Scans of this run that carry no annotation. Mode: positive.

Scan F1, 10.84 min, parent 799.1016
strong (>30%): 217.0178 411.0465
medium (5-30%): 587.0518 605.0745 799.1061
weak (<5%): 393.0303 781.0799 781.1039

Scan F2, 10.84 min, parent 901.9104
strong (>30%): 601.5161 602.5226 603.5339 604.5340 884.7785
medium (5-30%): 578.5103 599.5003 600.5049 628.5383 829.6610 884.8903 898.9177 901.9064
weak (<5%): 217.0242 264.2522 265.2539 339.2944 550.4819 576.5198 577.5047 602.6087 627.5436 628.5621 629.5421

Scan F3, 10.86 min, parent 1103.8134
strong (>30%): 908.5298 909.7874 936.5711 945.7797 954.6376 1008.5911 1086.6915 1103.8003
medium (5-30%): 821.6527 909.8462 935.5481 945.8124 1001.7867 1008.6191 1022.6583 1025.5519 1026.8192 1038.6667 1043.6735 1043.7262 1043.8148 1056.8575
weak (<5%): 847.7191 966.6208 1008.6616 1038.6190 1043.6029

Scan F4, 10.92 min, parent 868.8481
strong (>30%): 580.5352 581.5400
medium (5-30%): 579.5336
weak (<5%): 866.0079

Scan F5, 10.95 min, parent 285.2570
strong (>30%): 161.1402 285.2560
medium (5-30%): 119.0832 135.1137 181.0185
weak (<5%): 147.1216 215.1821

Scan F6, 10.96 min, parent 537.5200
strong (>30%): 537.5214
medium (5-30%): 57.0774
weak (<5%): 71.0862 85.1053

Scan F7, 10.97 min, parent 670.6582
strong (>30%): 369.3529 370.3549 371.3587
weak (<5%): 109.1038 135.1187 147.1156 161.1315 163.1489 175.1537 176.1484 233.2279 243.2064 275.2589

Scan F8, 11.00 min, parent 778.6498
strong (>30%): 473.3272 743.6221 778.6570
medium (5-30%): 221.0488 461.2899 595.4692 725.6044 731.5836 761.6348
weak (<5%): 164.9875 193.0187 209.0123 237.0427 369.3581 410.2251 459.2800 489.3306 491.3522 637.5306 713.5696 719.5716 737.5567 743.6735

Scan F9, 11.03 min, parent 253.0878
strong (>30%): 59.0647 116.9693 195.0363
medium (5-30%): 134.9798 253.0893
weak (<5%): 88.9389 114.9532 152.9883

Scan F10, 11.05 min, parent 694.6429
strong (>30%): 579.5312
medium (5-30%): 369.3487

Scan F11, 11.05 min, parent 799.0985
strong (>30%): 217.0184 411.0450
medium (5-30%): 587.0510 605.0759 799.0966
weak (<5%): 393.0387 605.0336 781.0766

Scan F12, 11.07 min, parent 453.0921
strong (>30%): 217.0172 259.0663 453.0951
weak (<5%): 392.9206

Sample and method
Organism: Homo sapiens
Sample: method: QTOF positive mode; material: plasma
Project: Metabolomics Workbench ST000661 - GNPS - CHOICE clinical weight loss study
